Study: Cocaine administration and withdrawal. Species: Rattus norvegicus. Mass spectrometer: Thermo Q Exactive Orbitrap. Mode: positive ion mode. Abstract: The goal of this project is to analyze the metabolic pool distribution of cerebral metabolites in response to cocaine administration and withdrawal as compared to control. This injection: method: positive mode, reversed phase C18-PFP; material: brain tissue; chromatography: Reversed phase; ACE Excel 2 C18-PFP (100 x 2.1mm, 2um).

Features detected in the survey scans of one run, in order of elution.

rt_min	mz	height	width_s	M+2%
5.50	688.2	2.9e4	2	-
5.51	351.3	8.6e4	2	-
5.51	420.2	5.4e4	3	-
5.51	518.5	4.8e4	3	-
5.51	329.2	4.0e4	4	-
5.51	192.3	3.1e4	4	-
5.51	570.4	3.1e4	9	-
5.51	554.3	2.7e4	3	-
5.52	332.1	9.8e4	3	-
5.52	315.1	6.6e4	3	-
5.52	449.7	4.6e4	3	-
5.52	424.2	2.7e4	7	-
5.52	476.4	2.7e4	5	-
5.52	292.2	3.7e4	3	-
5.52	673.6	3.3e4	3	-
5.52	457.4	3.1e4	10	-
5.53	379.4	7.0e4	2	-
5.53	330.1	6.9e4	5	-
5.53	640.4	4.7e4	5	-
5.53	680.3	4.4e4	5	-
5.53	380.3	3.3e4	3	-
5.53	598.3	3.3e4	4	-
5.53	319.1	3.0e4	5	-
5.53	918.3	2.9e4	13	-
5.54	360.2	3.6e4	9	-
5.54	413.4	3.2e4	10	-
5.54	622.4	3.0e4	12	-
5.54	697.6	3.0e4	4	-
5.54	340.4	2.8e4	11	-
5.54	880.1	2.8e4	5	-
5.54	316.3	7.5e4	2	-
5.54	677.6	7.0e4	2	-
5.54	641.4	6.8e4	4	-
5.54	544.4	5.5e4	4	-
5.54	359.3	4.8e4	3	-
5.54	693.3	4.3e4	2	-
5.55	317.3	1.1e5	2	-
5.55	308.5	9.2e4	3	-
5.55	300.4	8.9e4	4	-
5.55	318.1	6.8e4	3	-
5.55	303.4	6.4e4	2	-
5.55	679.4	6.0e4	2	-
5.55	717.6	2.9e4	11	-
5.56	355.2	7.2e4	2	-
5.56	361.2	3.6e4	4	-
5.56	652.2	3.4e4	2	-
5.56	694.4	3.3e4	9	-
5.56	581.5	2.9e4	6	-
5.56	422.2	5.3e4	3	-
5.56	423.2	2.7e4	3	-
5.57	296.2	1.0e5	2	-
5.57	301.3	8.4e4	3	-
5.57	335.3	7.8e4	2	-
5.57	427.4	5.7e4	3	-
5.57	584.2	5.3e4	14	-
5.57	333.2	4.6e4	3	-
5.57	690.2	4.4e4	13	-
5.57	279.2	4.1e4	4	-
5.57	297.3	4.0e4	4	-
5.57	612.1	3.8e4	4	-
5.58	192.4	3.1e4	4	-
5.58	674.2	2.8e4	3	-
5.58	421.4	2.8e4	11	-
5.58	779.7	2.7e4	6	-
5.59	271.3	3.6e4	2	-
5.59	603.6	3.0e4	14	-
5.61	256.5	7.4e4	2	-
5.61	398.1	6.4e4	4	-
5.61	456.3	4.9e4	3	-
5.61	205.2	4.7e4	22	-
5.61	403.4	3.8e4	4	-
5.61	698.3	3.7e4	7	-
5.61	399.2	3.6e4	4	-
5.61	589.5	3.0e4	12	-
5.61	904.9	2.8e4	8	-
5.62	684.2	4.2e4	5	-
5.62	371.3	3.6e4	4	-
5.62	299.3	3.5e4	7	-
5.62	937.4	2.9e4	3	-
5.62	566.3	1.2e5	6	-
5.62	565.3	9.5e4	2	-
5.62	351.4	8.9e4	2	-
5.62	346.1	8.1e4	4	-
5.62	567.3	7.5e4	3	28
5.62	563.3	6.7e4	2	-
5.62	879.3	5.5e4	4	-
5.62	341.0	5.2e4	3	-
5.62	786.4	4.5e4	7	-
5.62	553.2	4.2e4	5	-
5.62	480.3	4.2e4	3	-
5.62	808.6	4.0e4	3	-
5.62	547.4	4.0e4	3	-
5.62	352.3	3.9e4	3	-
5.62	585.2	3.5e4	12	-
5.62	735.3	3.2e4	5	-
5.62	593.3	3.2e4	10	-
5.62	767.3	3.1e4	5	-
5.62	800.7	3.1e4	3	-
5.62	730.4	2.9e4	9	-
5.62	583.4	2.8e4	6	-
5.62	913.5	2.8e4	20	-
5.62	588.7	2.8e4	3	-
5.62	888.6	2.8e4	3	-
5.62	465.1	2.7e4	5	-
5.63	344.2	8.7e4	3	-
5.63	345.0	7.0e4	3	-
5.63	745.3	5.5e4	4	-
5.63	336.5	4.7e4	3	-
5.63	713.2	4.5e4	3	-
5.63	341.3	4.2e4	5	-
5.63	342.2	4.0e4	3	-
5.63	751.4	3.5e4	2	-
5.63	687.6	3.4e4	4	-
5.63	210.2	3.3e4	19	-
5.63	880.8	3.1e4	4	-
5.63	752.4	2.9e4	6	-
5.64	885.9	5.6e4	3	-
5.64	613.6	5.2e4	13	-
5.64	708.3	5.0e4	4	-
5.64	347.3	4.7e4	7	-
5.64	766.3	3.8e4	5	-
5.64	709.2	3.2e4	2	-
5.64	325.0	3.1e4	3	-
5.65	648.6	1.1e5	2	-
5.65	305.3	1.0e5	2	-
5.65	682.5	4.0e4	4	-
5.65	710.3	3.5e4	7	-
5.65	749.4	2.9e4	8	-
5.65	647.5	2.8e4	7	-
5.65	361.3	8.0e4	3	-
5.65	664.4	6.3e4	4	-
5.65	363.2	4.8e4	4	-
5.65	359.3	4.6e4	3	-
5.65	907.3	3.6e4	5	-
5.65	314.3	3.4e4	16	-
5.65	356.2	3.1e4	7	-
5.65	904.5	3.1e4	4	-
5.65	321.5	3.1e4	3	-
5.65	700.3	3.0e4	5	-
5.65	879.8	2.9e4	14	-
5.65	912.5	2.8e4	15	-
5.65	689.4	2.7e4	5	-
5.66	663.4	4.9e4	3	-
5.66	433.2	3.3e4	9	-
5.66	868.4	3.1e4	21	-
5.67	642.6	5.3e4	2	-
5.67	491.3	3.1e4	14	-
5.67	901.4	2.9e4	3	-
5.67	733.9	6.6e4	4	-
5.67	607.7	5.6e4	8	-
5.67	696.4	3.4e4	8	-
5.68	735.1	1.2e5	3	-
5.68	357.2	1.0e5	2	-
5.68	616.5	7.8e4	3	-
5.68	339.3	5.0e4	4	-
5.68	358.2	4.2e4	4	-
5.68	690.2	4.2e4	5	-
5.68	732.2	3.2e4	5	-
5.68	746.4	3.2e4	8	-
5.68	730.0	3.2e4	7	-
5.68	943.9	3.0e4	6	-
5.69	970.5	7.5e4	3	-
5.69	281.2	5.8e4	2	-
5.69	303.2	5.3e4	3	-
5.69	614.3	4.5e4	6	-
5.69	298.3	4.3e4	3	-
5.69	591.4	3.8e4	10	-
5.69	619.6	2.8e4	3	-
5.69	993.7	2.8e4	2	-
5.69	869.5	2.7e4	11	-
5.70	337.3	1.0e5	4	-
5.70	331.3	6.2e4	3	-
5.70	633.6	4.9e4	7	-
5.70	664.2	3.2e4	6	-
5.70	368.7	2.8e4	6	-
5.70	818.4	2.7e4	13	-
5.70	395.2	2.7e4	10	-
5.70	548.2	5.8e4	2	-
5.70	387.3	3.0e4	4	-
5.71	256.9	4.9e4	15	-
5.71	366.4	3.7e4	4	-
5.71	798.5	3.5e4	5	-
5.71	670.3	2.9e4	2	-
5.71	605.5	2.9e4	6	-
5.71	730.4	2.8e4	4	-
5.73	380.7	8.7e4	3	-
5.73	721.2	5.6e4	3	-
5.73	381.5	4.8e4	3	-
5.73	798.0	4.7e4	3	-
5.73	372.3	3.6e4	7	-
5.73	96.2	6.0e4	3	-
5.74	200.2	6.3e4	4	-
5.74	308.3	3.9e4	5	-
5.74	164.3	3.4e4	15	-
5.74	375.6	3.2e4	3	-
5.74	440.2	3.2e4	3	-
5.75	324.2	4.8e4	3	-
5.75	282.8	3.7e4	3	-
5.75	365.2	2.9e4	3	-
5.76	300.3	1.1e5	3	14
5.76	114.2	7.1e4	22	-
5.76	315.2	6.2e4	3	-
5.76	105.1	5.7e4	9	-
5.76	363.2	5.2e4	3	-
5.76	288.6	5.1e4	4	-
5.76	329.4	4.7e4	4	-
5.76	196.9	4.6e4	6	-
5.76	160.3	3.8e4	3	-
5.76	659.6	3.4e4	2	-
5.76	85.2	3.0e4	16	-
5.76	234.1	2.8e4	7	-
5.76	268.9	2.7e4	12	-
5.76	680.4	2.7e4	10	-
5.76	167.1	1.0e5	20	-
5.76	843.3	3.8e4	2	-
5.76	187.1	3.6e4	14	-
5.76	288.9	3.5e4	10	-
5.76	819.5	3.0e4	13	-
5.78	332.1	6.5e4	3	-
5.78	191.2	3.8e4	14	-
5.79	607.6	6.5e4	11	-
5.79	881.2	3.1e4	8	-
5.79	274.3	2.7e4	15	-
5.80	640.4	4.8e4	11	-
5.80	602.4	3.2e4	11	-
5.80	943.5	2.9e4	4	-
5.80	730.0	2.8e4	3	-
5.80	732.4	3.1e4	7	-
5.80	410.1	3.0e4	3	-
5.80	582.2	2.8e4	11	-
5.80	890.5	2.7e4	7	-
5.81	631.8	4.7e4	3	-
5.81	887.5	4.5e4	7	-
5.81	556.7	4.1e4	2	-
5.81	632.7	3.6e4	2	-
5.81	674.7	3.3e4	6	-
5.81	797.6	3.1e4	5	-
5.81	407.4	2.7e4	6	-
5.82	598.5	6.9e4	4	-
5.82	904.0	6.1e4	7	-
5.82	600.6	5.4e4	5	-
5.82	408.4	4.9e4	4	-
5.82	882.0	4.4e4	5	-
5.82	704.4	4.4e4	5	-
5.82	284.4	3.8e4	4	-
5.82	697.5	3.4e4	12	-
5.82	405.7	3.3e4	3	-
5.82	906.3	3.3e4	4	-
5.82	480.4	3.2e4	5	-
5.82	466.8	3.1e4	4	-
5.82	355.3	3.0e4	11	-
5.82	746.4	3.0e4	8	-
5.82	653.3	2.8e4	4	-
5.82	911.6	2.8e4	21	-
5.82	608.4	1.1e5	25	-
5.82	642.1	9.7e4	9	-
5.82	595.3	8.6e4	5	-
5.82	643.3	7.8e4	5	-
5.82	698.0	7.3e4	4	-
5.82	416.7	6.7e4	2	-
5.82	815.7	6.6e4	3	-
5.82	639.6	6.6e4	8	-
5.82	613.3	6.5e4	5	-
5.82	793.4	5.8e4	6	-
5.82	592.3	4.0e4	4	-
5.82	688.3	3.7e4	6	-
5.82	701.1	3.6e4	4	-
5.82	397.4	3.6e4	4	-
5.82	590.5	3.5e4	5	-
5.82	492.8	3.5e4	7	-
5.82	879.7	3.1e4	4	-
5.82	809.7	3.0e4	2	-
5.82	350.3	3.0e4	2	-
5.82	716.4	2.9e4	10	-
5.82	767.1	2.7e4	4	-
5.82	861.4	2.7e4	5	-
5.82	791.5	2.7e4	8	-
5.83	370.4	8.0e4	2	-
5.83	690.2	5.5e4	12	-
5.83	691.2	4.5e4	17	-
5.83	283.2	3.3e4	7	-
5.83	730.6	2.8e4	4	-
5.83	409.3	2.7e4	8	-
5.83	597.3	2.7e4	9	-
5.83	384.6	2.7e4	5	-
5.84	884.8	5.2e4	3	-
5.84	641.3	4.9e4	5	-
5.84	591.4	4.6e4	6	-
5.84	617.5	4.6e4	5	-
5.84	625.5	3.7e4	6	-
5.84	745.3	3.1e4	5	-
5.84	864.9	2.8e4	8	-
5.84	735.4	2.7e4	7	-
5.85	622.2	6.7e4	4	-
5.85	618.5	6.7e4	3	-
5.85	703.4	5.1e4	6	-
5.85	619.5	4.8e4	4	-
5.85	603.4	4.7e4	4	-
5.85	620.5	4.3e4	3	-
5.85	604.4	4.2e4	4	-
5.85	885.4	3.4e4	3	-
5.85	648.8	3.0e4	3	-
5.85	747.5	3.0e4	8	-
5.85	415.5	3.0e4	4	-
5.85	193.0	3.0e4	10	-
5.85	645.5	2.9e4	7	-
5.85	478.3	2.7e4	6	-
5.85	766.4	2.7e4	4	-
5.85	493.6	2.7e4	5	-
5.85	714.4	2.7e4	7	-
5.86	972.5	1.1e5	2	-
5.86	621.2	9.8e4	4	-
5.86	792.4	7.6e4	15	-
5.86	372.9	7.5e4	3	-
5.86	387.4	6.8e4	3	-
5.86	623.2	5.8e4	3	-
5.86	368.6	5.1e4	3	-
5.86	886.6	4.4e4	4	-
5.86	636.4	3.4e4	4	-
5.86	702.7	3.1e4	5	-
5.86	685.2	3.0e4	5	-
5.86	723.4	2.9e4	3	-
5.86	919.5	2.9e4	9	-
5.86	880.0	2.8e4	5	-
5.86	581.2	2.8e4	5	-
5.86	375.5	1.1e5	2	-
5.86	612.3	1.0e5	6	-
5.86	971.9	8.8e4	4	-
5.86	393.4	8.5e4	3	-
5.86	974.5	7.2e4	2	-
5.86	827.2	4.8e4	3	-
5.86	740.7	3.8e4	4	-
5.86	614.2	3.6e4	3	-
5.86	909.6	3.5e4	8	-
5.86	731.5	3.4e4	4	-
5.86	452.3	3.2e4	5	-
5.86	129.2	3.2e4	27	-
5.86	752.1	2.7e4	4	-
5.86	385.2	2.7e4	8	-
5.87	659.6	5.6e4	5	-
5.87	390.4	4.5e4	4	-
5.87	741.3	3.2e4	5	-
5.87	880.8	2.9e4	3	-
5.88	737.8	4.7e4	3	-
5.88	985.9	3.0e4	4	-
5.88	995.1	2.7e4	1	-
5.88	750.9	2.6e4	4	-
5.88	929.8	3.2e4	6	-
5.90	288.5	3.6e4	5	-
5.91	282.7	3.2e4	4	-
5.91	165.0	7.3e4	4	-
5.91	984.8	5.2e4	7	-
5.91	882.3	3.4e4	4	-
5.92	774.4	3.2e4	3	-
5.93	453.3	8.1e4	2	-
5.93	414.3	4.8e4	8	-
5.93	956.8	4.6e4	2	-
5.93	429.9	4.2e4	3	-
5.93	864.1	3.0e4	4	-
5.93	905.9	2.8e4	3	-
5.94	827.4	8.5e4	1	-
5.94	459.2	6.4e4	3	-
5.94	618.9	5.2e4	2	-
5.94	881.7	4.3e4	9	-
5.94	929.0	4.3e4	3	-
5.94	441.3	3.7e4	3	-
5.94	732.2	2.9e4	2	-
5.94	495.3	1.1e5	2	-
5.94	819.3	1.1e5	4	-
5.94	604.0	9.6e4	3	-
5.94	484.0	5.6e4	3	-
5.94	795.3	4.6e4	3	-
5.94	440.5	4.5e4	4	-
5.94	820.0	4.4e4	3	-
5.94	892.7	4.3e4	3	-
5.94	969.6	4.2e4	2	-
5.94	998.0	3.3e4	4	-
5.94	862.9	3.0e4	2	-
5.94	824.4	3.0e4	2	-
5.94	923.9	2.9e4	3	-
5.94	872.6	2.7e4	3	-
5.95	888.8	6.2e4	3	-
5.95	865.9	6.0e4	3	-
5.95	903.4	4.9e4	2	-
5.95	674.1	4.8e4	4	-
5.95	865.0	3.6e4	4	-
5.95	681.7	3.6e4	3	-
5.95	961.2	3.3e4	3	-
5.95	932.5	3.1e4	4	-
5.95	944.8	2.7e4	3	-
5.96	409.5	9.6e4	4	-
5.96	891.1	6.5e4	3	-
5.96	817.1	5.3e4	3	-
5.96	818.2	5.0e4	3	-
5.96	425.8	4.4e4	3	-
5.96	889.1	4.3e4	3	-
5.96	873.3	3.7e4	3	-
5.96	490.1	3.7e4	3	-
5.96	879.0	2.7e4	3	-
5.97	439.6	1.2e5	4	-
